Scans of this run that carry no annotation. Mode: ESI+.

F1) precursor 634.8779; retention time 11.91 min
158.9642:30 190.9733:13 207.1106:10 226.9517:77 227.9541:12 228.9641:12 233.0743:12 268.2965:10 282.2806:11 285.1503:11 334.1954:12 355.1891:12 355.2191:11 356.1787:10 362.9261:91 430.9136:100 431.9191:17 437.5038:11 522.6086:12 532.5333:10 632.1470:10 632.4423:14

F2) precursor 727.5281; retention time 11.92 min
685.4367:100 686.4399:53 687.4425:12 688.4451:2

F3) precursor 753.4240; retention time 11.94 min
158.9604:17 186.1247:12 226.9500:23 294.9455:12 306.8387:10 360.9431:12 431.9050:9 447.8714:12 472.3621:9 494.0924:11 685.4354:100 686.2243:11 686.4449:78 687.4420:20 693.3517:10 709.3808:50 710.3838:44 711.3801:57 712.3744:26 750.4999:11 750.5541:10 753.4154:18

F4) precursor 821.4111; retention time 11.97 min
160.0773:8 162.1095:8 226.7993:7 226.9498:10 251.1784:7 302.1499:7 385.1855:7 410.9903:9 415.1730:8 430.9221:9 458.8426:8 492.5625:8 497.7798:9 530.6826:8 549.0038:7 566.8917:10 685.4327:100 686.4338:24 687.4432:16 722.2213:9 753.4370:7 770.8668:8

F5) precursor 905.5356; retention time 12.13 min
133.0578:11 159.0491:15 227.0686:80 241.2294:15 363.1083:35 431.1298:16 449.4128:14 450.4186:17 567.1692:13 567.5091:31 568.5073:22 626.5565:33 627.5623:100 628.5550:33 629.5558:48 629.7086:13 630.5507:13 635.2004:36 703.2231:21 771.2595:23 839.2225:12 839.2725:13

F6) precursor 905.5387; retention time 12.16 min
159.0406:16 227.0641:53 229.2496:11 241.2860:11 295.0827:14 363.1107:20 431.1292:20 449.4109:14 499.1500:22 567.1830:13 567.5021:26 569.4980:13 570.5484:12 626.5432:21 627.5510:100 628.5562:42 629.5515:46 630.5530:21 631.5445:17 635.1940:37 703.2142:28 771.2346:12

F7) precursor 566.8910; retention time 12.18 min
91.0094:8 159.0026:28 160.0190:7 193.1557:8 226.2117:9 227.0077:100 228.0137:8 262.8316:8 295.0111:20 328.1879:9 341.0152:8 363.0154:54 363.0895:8 364.0105:7 431.0182:41 443.4272:8 450.2945:10 499.0237:7 522.6965:12 534.4578:8 564.7274:11 564.7611:8

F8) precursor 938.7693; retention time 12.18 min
227.0055:100 228.0176:12 277.2028:17 277.2484:23 363.0212:40 387.2454:16 431.0199:13 443.9220:12 449.2915:20 567.0378:16 594.4100:12 597.9451:12 601.4793:13 635.0392:22 660.4890:13 661.5111:20 662.5103:15 703.0408:13 820.9890:13 934.7921:13 935.7812:22 936.7659:15

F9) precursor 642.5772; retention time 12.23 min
109.0747:7 149.0986:7 207.0995:100 225.0993:7 226.9473:13 256.2600:7 268.1255:8 301.1742:12 311.1479:6 317.2072:10 318.2126:7 319.2200:17 321.2295:11 321.2585:7 335.2182:7 336.9170:7 385.2703:7 447.3822:16 508.2280:7 568.3933:7 607.3656:6 642.5787:18

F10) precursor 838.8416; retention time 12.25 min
158.9630:20 226.9515:100 227.9612:6 228.9457:6 270.9688:7 294.9352:8 329.2351:6 341.2212:6 362.9261:13 374.2405:6 404.9957:7 430.9127:23 449.1966:12 494.5627:6 498.9092:9 527.1345:6 566.8899:30 567.0094:6 634.8615:11 702.8635:21 770.8444:8 789.1119:9

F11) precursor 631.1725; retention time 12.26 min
158.9611:17 226.8859:7 226.9505:100 249.1442:18 294.9372:13 304.2358:10 313.1844:10 328.0192:8 362.9274:31 381.2113:12 420.9103:7 430.9146:20 431.9165:11 449.1790:15 496.8958:7 498.9024:29 530.5242:12 585.1603:9 597.7127:7 628.4219:8 629.3690:16 629.4584:9

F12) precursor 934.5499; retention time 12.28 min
226.9503:43 277.1800:24 370.9674:12 449.1826:20 458.2099:26 459.2141:30 467.5421:17 486.2374:13 494.5564:19 504.2150:15 518.2334:40 519.2360:13 532.2101:13 546.2621:50 547.2589:16 591.2607:16 634.8675:16 901.5367:27 902.5469:30 903.5517:15 931.6116:12 934.5484:100

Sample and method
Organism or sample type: Cyanobacteria
Mass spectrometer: maXis
Preparation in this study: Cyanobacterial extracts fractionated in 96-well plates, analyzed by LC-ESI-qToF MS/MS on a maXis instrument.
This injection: method: LC-ESI-qToF MS/MS, maXis
Project: Cyanobacteria
